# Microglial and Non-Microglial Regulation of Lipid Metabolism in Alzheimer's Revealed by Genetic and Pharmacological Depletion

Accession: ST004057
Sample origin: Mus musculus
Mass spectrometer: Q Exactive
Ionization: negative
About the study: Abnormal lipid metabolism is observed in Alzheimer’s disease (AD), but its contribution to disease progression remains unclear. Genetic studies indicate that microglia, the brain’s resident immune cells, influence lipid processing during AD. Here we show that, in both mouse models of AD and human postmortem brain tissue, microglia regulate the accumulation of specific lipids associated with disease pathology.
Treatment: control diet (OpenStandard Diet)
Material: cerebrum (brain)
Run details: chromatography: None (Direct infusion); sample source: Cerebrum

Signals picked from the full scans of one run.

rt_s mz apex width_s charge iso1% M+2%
92 691.525 1.1e4 22 - - -
92 683.323 7.4e3 7 - - -
94 794.947 9.4e3 9 - - -
94 662.430 8.4e3 5 - - -
94 611.283 7.6e3 11 - - -
94 967.921 7.1e3 6 - - -
94 702.962 7.0e3 4 - - -
95 780.527 8.1e3 6 - - -
95 623.350 6.9e3 4 - - -
95 553.184 6.6e3 6 - - -
95 647.346 8.3e3 4 - - -
95 876.584 7.0e3 5 - - -
96 741.940 1.7e4 5 - - -
96 560.953 9.3e3 4 - - -
96 669.345 8.9e3 4 - - -
96 722.949 8.3e3 7 - - -
96 727.506 8.2e3 8 - - -
96 835.623 8.0e3 7 - - -
96 748.483 1.2e4 14 - - -
96 804.536 9.9e3 13 - - -
96 593.284 8.1e3 5 - - -
96 817.531 7.7e3 4 - - -
96 940.826 6.5e3 4 - - -
96 772.985 6.4e3 6 - - -
96 880.505 6.1e3 4 - - -
97 845.643 1.0e4 14 - - -
97 739.000 1.0e4 5 - - -
97 558.383 8.2e3 14 - - -
97 684.955 7.8e3 4 - - -
97 672.953 7.4e3 3 - - -
97 628.369 6.7e3 5 - - -
97 736.985 1.1e4 6 - - -
97 603.249 9.4e3 9 - - -
97 802.515 9.3e3 5 - - -
97 751.544 8.8e3 7 - - -
97 706.457 7.5e3 4 - - -
101 617.412 6.5e2 5 - - -
103 617.369 6.5e2 7 - - -
105 617.317 7.3e2 4 - - -
105 665.580 3.8e2 4 - - -
